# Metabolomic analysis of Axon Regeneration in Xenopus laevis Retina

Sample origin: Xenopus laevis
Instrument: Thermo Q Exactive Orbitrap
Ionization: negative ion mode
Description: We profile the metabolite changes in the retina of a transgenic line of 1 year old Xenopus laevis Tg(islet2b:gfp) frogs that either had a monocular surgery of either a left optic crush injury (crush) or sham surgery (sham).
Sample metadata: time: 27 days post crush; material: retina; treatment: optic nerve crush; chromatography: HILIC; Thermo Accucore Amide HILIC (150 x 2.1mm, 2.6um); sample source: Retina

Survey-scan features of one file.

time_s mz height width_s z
288 170.8325 1.3e4 9 -
288 157.8622 1.3e4 5 -
288 154.8977 1.3e4 7 -
288 128.9982 1.2e4 5 -
288 119.9459 1.2e4 4 -
288 164.8388 1.2e4 4 -
288 96.9589 1.1e4 24 -
288 104.9527 1.1e4 4 -
288 116.9274 1.1e4 5 -
288 140.9118 1.1e4 6 -
288 168.8356 1.1e4 9 -
288 72.9418 1.0e4 5 -
288 217.8598 1.0e4 5 -
288 181.8384 1.0e4 6 -
288 110.8979 1.0e4 7 -
288 188.8971 9.6e3 12 -
288 138.9200 9.5e3 9 -
288 125.8719 9.4e3 4 -
288 166.9236 8.8e3 4 -
288 118.9297 8.7e3 4 -
288 156.8947 8.5e3 5 -
288 130.9952 8.5e3 6 -
288 165.8432 8.5e3 4 -
288 153.8677 8.1e3 10 -
288 267.8482 7.9e3 14 -
288 70.9448 7.8e3 7 -
288 148.9489 7.8e3 6 -
288 252.9416 7.7e3 7 -
288 256.9194 7.4e3 9 -
288 238.0929 7.3e3 29 -
288 155.8648 7.0e3 9 -
290 105.0181 2.6e4 8 -
290 157.8716 1.3e4 8 -
290 162.8343 1.1e4 8 -
290 117.9999 7.1e3 6 -
293 195.8152 4.5e4 17 -
293 195.8164 1.9e4 25 -
293 199.8108 9.9e3 9 -
293 252.1087 8.3e3 32 -
294 244.0957 5.2e4 4 -
294 84.9499 5.1e4 9 -
294 102.9556 1.8e4 7 -
294 157.8717 1.4e4 7 -
294 169.8329 1.3e4 12 -
294 246.0928 1.3e4 8 -
294 286.9121 1.2e4 10 -
294 167.8360 1.0e4 15 -
294 197.8821 1.0e4 6 -
294 195.8179 9.9e3 30 -
294 172.8295 9.3e3 14 -
294 195.8840 8.7e3 7 -
294 197.7928 8.3e3 7 -
294 134.8936 7.7e3 15 -
294 195.7960 7.6e3 18 -
294 195.8230 7.4e3 9 -
295 172.0919 7.0e3 10 -
296 197.8122 6.7e4 25 -
296 197.8112 3.6e4 18 -
296 94.9238 3.2e4 6 -
296 195.8066 3.0e4 6 -
296 102.9556 2.8e4 4 -
296 179.8413 2.4e4 10 -
296 218.9630 1.3e4 22 -
296 197.8201 9.3e3 6 -
296 197.7799 9.1e3 16 -
297 158.8458 1.0e5 6 -
297 439.6844 9.9e4 4 -
297 441.6814 9.7e4 4 -
297 166.8324 5.2e4 13 -
297 195.8057 4.9e4 9 -
297 437.6874 4.5e4 4 -
297 467.7156 2.7e4 3 -
297 469.7125 2.6e4 6 -
297 471.7096 1.8e4 4 -
297 249.9417 8.4e3 8 -
298 413.6501 6.2e4 4 -
298 443.6784 6.0e4 4 -
298 411.6531 5.1e4 4 -
298 187.8603 2.5e4 3 -
298 203.8439 2.5e4 6 -
298 225.7954 1.9e4 5 -
298 163.8461 1.5e4 7 -
298 189.8574 1.5e4 5 -
298 235.9259 1.5e4 5 -
298 105.0181 1.4e4 3 -
298 161.8490 1.4e4 12 -
298 215.8681 1.2e4 5 -
298 418.6054 1.1e4 3 -
298 416.6085 8.9e3 4 -
298 420.6026 7.5e3 4 -
298 217.8652 7.1e3 6 -
299 221.8002 4.2e4 5 -
299 223.7984 3.6e4 5 -
303 196.8108 3.5e4 5 -
304 92.9268 1.1e4 3 -
305 190.9278 9.4e4 8 -
305 158.8458 7.7e4 7 -
305 170.8700 7.3e4 15 -
305 161.8415 5.0e4 8 -
305 172.8671 4.6e4 16 -
